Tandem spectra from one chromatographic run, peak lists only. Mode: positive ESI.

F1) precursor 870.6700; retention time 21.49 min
464.4810; 9
490.4296; 17
528.4538; 4
563.7881; 5
685.7583; 5
810.8549; 11
811.7971; 43
812.8044; 100
818.8694; 3
834.6996; 4
851.4647; 3
852.7375; 7
853.6473; 4

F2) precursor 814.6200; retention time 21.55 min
184.0842; 100
185.0478; 17
771.5391; 12

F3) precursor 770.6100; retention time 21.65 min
184.1090; 48
502.4008; 4
629.6534; 100
630.4878; 12

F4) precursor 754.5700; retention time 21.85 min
361.3228; 14
362.3287; 24
363.3109; 14
392.3654; 70
393.3405; 100
394.3218; 54
735.6455; 13
736.6846; 38

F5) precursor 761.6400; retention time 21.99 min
184.0708; 100
185.0937; 31
186.0746; 11
742.8025; 4
743.7587; 18

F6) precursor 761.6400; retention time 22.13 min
184.0348; 100
185.0540; 25
186.0475; 11
742.8651; 4
743.7888; 18

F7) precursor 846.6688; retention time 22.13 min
661.6332; 23
787.6003; 44
788.6506; 100
816.3046; 16
817.1420; 3

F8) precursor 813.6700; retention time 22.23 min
184.0690; 100
185.0624; 21
186.1941; 5
794.8663; 15
795.8242; 13

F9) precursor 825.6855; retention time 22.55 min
184.0219; 100
765.6240; 17
766.6105; 22
795.4187; 5
796.3251; 5
807.6843; 20
825.6777; 6

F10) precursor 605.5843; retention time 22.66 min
102.0485; 4
174.0641; 5
192.8703; 4
217.0235; 4
264.2708; 6
299.2585; 100
346.3340; 94
381.1622; 4
458.5540; 4
513.7687; 5
540.9398; 4
567.4538; 5
570.5485; 48
586.6017; 6

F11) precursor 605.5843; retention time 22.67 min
299.2904; 57
346.3819; 47
569.7824; 5
570.6494; 61
588.5840; 100

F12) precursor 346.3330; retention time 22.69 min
81.0697; 10
95.1047; 9
96.0946; 6
98.1158; 6
107.1034; 4
109.1117; 6
110.0984; 4
111.1039; 5
121.1321; 18
122.1432; 4
123.1452; 5
125.1031; 4
135.1107; 19
136.1071; 4
139.1772; 4
149.1576; 12
150.1787; 4
253.2906; 7
254.3210; 54
272.3062; 100
328.2997; 8
329.1790; 4

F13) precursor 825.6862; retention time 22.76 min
184.0674; 100
765.7101; 12
766.7225; 26
796.5108; 4
807.7926; 23

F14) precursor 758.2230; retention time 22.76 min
147.0659; 7
149.0452; 42
167.0556; 6
184.0738; 100
207.0327; 4
221.0850; 28
225.0435; 19
239.0954; 9
266.9994; 4
281.0517; 54
285.0104; 8
299.0624; 48
326.9672; 6
341.0186; 39
344.9773; 12
355.0709; 26
359.0293; 36
400.9858; 3
415.0378; 31
429.0897; 7
475.0045; 4
598.5938; 5

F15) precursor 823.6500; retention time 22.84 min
146.9822; 11
184.0739; 47
185.0775; 5
638.5861; 12
639.5899; 45
640.5928; 100
763.5831; 29
764.5848; 98
823.6584; 24

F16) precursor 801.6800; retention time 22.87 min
184.0562; 100
185.0631; 16
782.7982; 17
783.7876; 6

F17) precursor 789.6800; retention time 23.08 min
184.0505; 100
185.0605; 19
186.0596; 5
643.6678; 6
665.6501; 12
770.7445; 9
771.7345; 14

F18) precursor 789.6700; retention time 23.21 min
184.0573; 100
185.0606; 17
770.7285; 17
771.7440; 7

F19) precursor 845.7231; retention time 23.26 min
184.1266; 12
518.0159; 4
521.6037; 12
529.7725; 10
530.4467; 9
531.0467; 15
543.1735; 4
630.6930; 31
631.7742; 12
656.8489; 4
660.4952; 3
662.4156; 9
676.1819; 4
754.0853; 12
786.8549; 5
809.7962; 5
810.6833; 4
815.4458; 10
816.4238; 41
827.6545; 22
836.4142; 100
837.2388; 38

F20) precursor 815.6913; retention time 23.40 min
184.0381; 100
185.0717; 28
186.0888; 9
797.7551; 28

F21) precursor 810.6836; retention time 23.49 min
125.0000; 4
146.9821; 19
184.0737; 100
185.0774; 5
262.2537; 5
263.2572; 4
278.2846; 4
555.3611; 3
626.5848; 74
627.5892; 74
750.5792; 26
751.5819; 29

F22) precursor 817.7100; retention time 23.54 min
184.0607; 100
185.0339; 26
186.0688; 10
788.7385; 4
799.8102; 17

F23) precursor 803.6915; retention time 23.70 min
184.1249; 100
185.0487; 17
784.8499; 18
785.8309; 9

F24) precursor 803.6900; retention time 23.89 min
184.0767; 100
185.0520; 15
784.8059; 12
785.7960; 8
803.7009; 10

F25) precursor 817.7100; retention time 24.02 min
184.0359; 100
185.0466; 27
186.0657; 9
671.7537; 8
693.6589; 18
799.7470; 26

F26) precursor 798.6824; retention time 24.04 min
125.0002; 4
184.0737; 100
185.0774; 8
264.2686; 7

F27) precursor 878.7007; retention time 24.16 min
184.0340; 100
283.2283; 4
311.2079; 3
528.3017; 10
640.4005; 3
694.6321; 19
695.5998; 17
801.6802; 3
817.6846; 5
818.6547; 61
819.6368; 42
837.7292; 38
838.7255; 41
839.7324; 18
840.7900; 4
848.0511; 7
848.8945; 8
849.6936; 4
859.6821; 9
860.7478; 18
861.6788; 10
878.6929; 65

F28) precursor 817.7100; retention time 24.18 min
184.0096; 100
185.0569; 25
186.0487; 7
799.7542; 26

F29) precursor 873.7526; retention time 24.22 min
488.5507; 5
575.7064; 6
615.7258; 6
633.1230; 5
634.9179; 7
635.5336; 21
690.6416; 6
711.8461; 4
722.3884; 7
814.0161; 7
814.6936; 5
815.6436; 14
837.7964; 21
838.7284; 11
843.2780; 4
844.5304; 19
854.2354; 6
855.2231; 6
855.8310; 28
856.6674; 13
865.2146; 5
873.7396; 100

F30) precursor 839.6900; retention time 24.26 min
146.9822; 6
654.6176; 8
655.6205; 30
656.6246; 73
779.6139; 28
780.6162; 100
839.6915; 25

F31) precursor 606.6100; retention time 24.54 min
224.2381; 7
225.2416; 5
236.2381; 52
237.2414; 44
238.2442; 7
250.2538; 6
251.2573; 6
252.2699; 13
253.2729; 12
254.2489; 11
255.2522; 9
264.2693; 95
265.2726; 100
266.2799; 15
282.2800; 22
283.2834; 22
284.2863; 4
340.3583; 9
341.3622; 4
587.5978; 8
588.6073; 11

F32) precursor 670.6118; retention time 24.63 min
283.2937; 55
284.2819; 41
311.3494; 53
312.3205; 53
652.7172; 100

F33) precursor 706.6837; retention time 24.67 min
291.2938; 5
308.3150; 4
440.4902; 14
579.4512; 21
580.4593; 39
581.4993; 5
630.6192; 5
646.6457; 6
647.6290; 3
648.6924; 11
670.7670; 4
671.5688; 5
688.7163; 100
689.5863; 17

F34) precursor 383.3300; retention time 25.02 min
137.1011; 1
157.0702; 1
163.1202; 1
183.1576; 1
239.1157; 1
247.2271; 1
251.2137; 1
253.0412; 2
267.0658; 1
295.1832; 1
309.2206; 1
311.2975; 1
323.1808; 2
325.2260; 1
327.1900; 4
337.2076; 1
341.2636; 1
347.2585; 1
355.2425; 1
365.2441; 11
366.2971; 1
383.3300; 100

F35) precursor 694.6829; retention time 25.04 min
309.2720; 20
310.2780; 3
311.2973; 24
339.2520; 2
385.4308; 3
395.2314; 3
422.6657; 2
450.4613; 4
609.3358; 3
618.5313; 3
634.4614; 5
635.4846; 5
636.6268; 4
637.3118; 2
651.2527; 3
658.6420; 4
659.5227; 6
676.7015; 66
677.5658; 19
685.3714; 4
686.2090; 5
694.6884; 100

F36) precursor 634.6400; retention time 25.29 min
252.2695; 11
253.2729; 12
254.2761; 4
264.2693; 77
265.2725; 100
266.2761; 28
282.2799; 19
283.2834; 25
284.2858; 7
368.3899; 8
369.3932; 4
615.6279; 3
616.6388; 15
634.6456; 5

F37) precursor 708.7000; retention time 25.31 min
411.4031; 6
607.3206; 4
623.2621; 5
632.7305; 42
648.5478; 7
650.6641; 100
651.5599; 5
663.4584; 27
673.0094; 4
690.0656; 5
690.8080; 40
691.7018; 15

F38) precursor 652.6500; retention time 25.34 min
133.0859; 9
265.2719; 3
266.2893; 3
268.2646; 4
280.2989; 14
283.2643; 13
284.2960; 7
286.2740; 5
297.2796; 73
298.3112; 26
311.2948; 70
316.3221; 3
325.3104; 4
354.3740; 12
616.6401; 7
626.6578; 3
634.6514; 100

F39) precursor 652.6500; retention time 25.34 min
297.2375; 9
311.3216; 8
634.6782; 100
635.3952; 15

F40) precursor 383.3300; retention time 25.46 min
123.0841; 8
137.1539; 6
157.2054; 12
163.1577; 9
183.1894; 7
213.1617; 6
239.2618; 9
247.3040; 12
253.1637; 18
267.1936; 6
269.2594; 6
271.2626; 6
281.1080; 5
295.1749; 10
309.3787; 7
323.2294; 16
325.2798; 9
327.1432; 31
337.2961; 6
347.3115; 6
365.3063; 100
366.2148; 10

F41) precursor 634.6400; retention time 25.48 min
264.3133; 14
265.3059; 24
266.2940; 11
368.4557; 5
604.8044; 8
616.6828; 100
617.5304; 27

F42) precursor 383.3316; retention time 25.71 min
123.0471; 1
137.0249; 1
157.1119; 1
163.1313; 1
183.1658; 1
195.1032; 1
239.1617; 1
247.2169; 1
251.1763; 1
253.2097; 2
269.0766; 1
271.2373; 1
295.1850; 1
309.1632; 1
323.1239; 3
325.2516; 1
327.0767; 4
337.1873; 1
347.1001; 1
365.2278; 11
366.1816; 1
383.3268; 100

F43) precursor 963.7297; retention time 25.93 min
165.1278; 10
235.1700; 7
291.2325; 100
292.2357; 5
347.2588; 12
655.4945; 5

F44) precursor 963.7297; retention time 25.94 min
291.2034; 23
347.2294; 14
655.5138; 100
945.8063; 23
946.7849; 3

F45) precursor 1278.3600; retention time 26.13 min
281.0622; 36
282.0322; 10
283.0841; 6
299.1353; 10
325.0028; 12
341.0518; 26
342.0724; 10
343.0181; 11
355.0883; 100
356.1180; 33
357.0749; 28
359.0163; 7
369.1866; 6
415.1079; 7
429.1021; 94
430.0944; 41
431.1690; 36
503.1111; 44
504.1292; 25
505.1495; 19
1260.5797; 10
1261.3755; 19

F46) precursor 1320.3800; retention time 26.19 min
633.1857; 19
637.0544; 13
708.5844; 15
836.6707; 14
847.7568; 14
896.0148; 12
919.8353; 14
1036.8575; 12
1064.1300; 15
1202.4893; 12
1220.0309; 12
1233.9249; 19
1243.7020; 14
1257.7963; 26
1260.4131; 29
1270.0200; 12
1271.2635; 13
1279.5778; 15
1284.1729; 24
1285.0309; 23
1302.3298; 100
1303.1992; 22

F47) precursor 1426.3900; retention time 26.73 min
325.0094; 11
327.0385; 10
341.0609; 34
341.9952; 10
343.0931; 7
355.0286; 72
356.0097; 34
357.1047; 16
359.0607; 5
369.1218; 6
429.0615; 100
430.0785; 46
431.0828; 26
503.1409; 56
504.1045; 26
505.1451; 20
577.2701; 4
578.2930; 4
1392.1554; 6
1393.1351; 7
1408.1462; 13
1409.2769; 7

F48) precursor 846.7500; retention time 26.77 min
546.5978; 4
547.5816; 12
548.5847; 27
549.5544; 26
574.5942; 6
575.5986; 7
599.6409; 6
600.6248; 20
601.6165; 25
811.8624; 7
829.0091; 19
829.8791; 100

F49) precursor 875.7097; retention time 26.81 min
573.5251; 7
593.5327; 5
595.4937; 100
596.4485; 6
597.5113; 5
599.5979; 4
621.5147; 67
622.4343; 3
857.8241; 4

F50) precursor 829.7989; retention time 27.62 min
95.0855; 7
109.1014; 5
225.2218; 11
272.2970; 9
523.4736; 46
570.5485; 100

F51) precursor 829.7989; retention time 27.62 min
523.5516; 38
569.6754; 4
570.6243; 100
812.7996; 8

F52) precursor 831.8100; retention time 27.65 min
523.5369; 13
524.5304; 37
525.5239; 33
549.5293; 4
570.6453; 26
571.6257; 90
572.5741; 100
573.2017; 3
575.5488; 8
603.6027; 6
813.7840; 4
814.9241; 14

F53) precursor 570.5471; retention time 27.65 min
123.1407; 9
135.1289; 17
137.1733; 10
149.1647; 10
151.1564; 8
225.2218; 100
271.3330; 17
299.3143; 45
328.3832; 37
496.6865; 24
553.5013; 11

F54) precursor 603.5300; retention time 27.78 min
245.2902; 17
247.3056; 24
263.2302; 40
264.3202; 35
265.3125; 100
266.2808; 32
267.2648; 6
319.3492; 59
320.3167; 63
321.3280; 31
337.3176; 9
338.3339; 9
339.3423; 36
340.3519; 21
341.3577; 6
510.5414; 17
528.5611; 44
529.5681; 25
546.5719; 53
547.5624; 16
584.5657; 13
585.6193; 5

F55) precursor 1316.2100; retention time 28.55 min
660.5825; 25
726.6403; 100
930.7183; 29
1051.8766; 20
1061.6069; 9
1181.9962; 26
1184.3013; 14
1281.2284; 27
1296.9587; 10
1298.2225; 78
1299.1327; 89

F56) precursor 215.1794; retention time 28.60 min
81.0929; 14
93.0949; 4
97.1080; 4
105.0393; 26
107.1462; 19
109.1319; 8
119.0824; 41
121.0699; 35
123.1430; 4
131.1216; 9
133.0519; 75
135.0668; 18
145.0992; 58
147.1014; 16
149.1388; 5
159.0983; 100
173.1263; 46
187.1293; 73

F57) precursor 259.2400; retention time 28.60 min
95.1002; 17
109.0904; 14
119.0803; 16
121.0895; 10
123.1098; 8
133.0673; 38
135.0850; 15
137.1088; 7
147.1216; 74
149.1335; 26
151.1999; 8
161.1456; 32
162.1434; 5
163.1718; 23
175.1539; 35
176.1509; 4
177.1463; 17
189.1439; 43
203.1707; 100
217.2598; 14
231.2516; 13

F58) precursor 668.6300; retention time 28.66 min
103.1129; 6
154.1162; 6
236.8041; 6
239.8365; 7
283.2638; 98
311.2950; 100
326.6631; 6
329.2656; 6
333.0629; 7
342.0913; 6
650.6433; 8
668.6213; 78

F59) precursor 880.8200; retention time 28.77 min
577.6655; 30
578.6578; 86
579.6447; 100
580.6173; 87
581.5781; 71
605.6683; 27
606.6731; 89
607.6302; 84
862.9010; 6
863.9116; 19

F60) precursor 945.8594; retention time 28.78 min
575.5999; 15
576.6541; 10
601.6252; 25
602.6207; 26
604.7408; 15
623.7858; 10
629.0613; 11
645.6433; 48
646.7101; 36
647.6677; 46
648.7386; 28
671.7219; 14
673.8064; 14
674.8501; 24
861.0079; 11
884.8824; 54
885.9762; 100
886.9981; 18
888.0078; 13
927.2184; 15
927.9399; 57
929.0007; 49

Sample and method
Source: Homo sapiens
Instrument: LTQ Velos ETD
Study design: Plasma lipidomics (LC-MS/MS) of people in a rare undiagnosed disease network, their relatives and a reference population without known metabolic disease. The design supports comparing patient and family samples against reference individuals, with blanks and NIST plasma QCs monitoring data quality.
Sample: method: LC-MS/MS lipidomics positive mode; material: blood plasma; clinical group: reference population, no known metabolic disease
Data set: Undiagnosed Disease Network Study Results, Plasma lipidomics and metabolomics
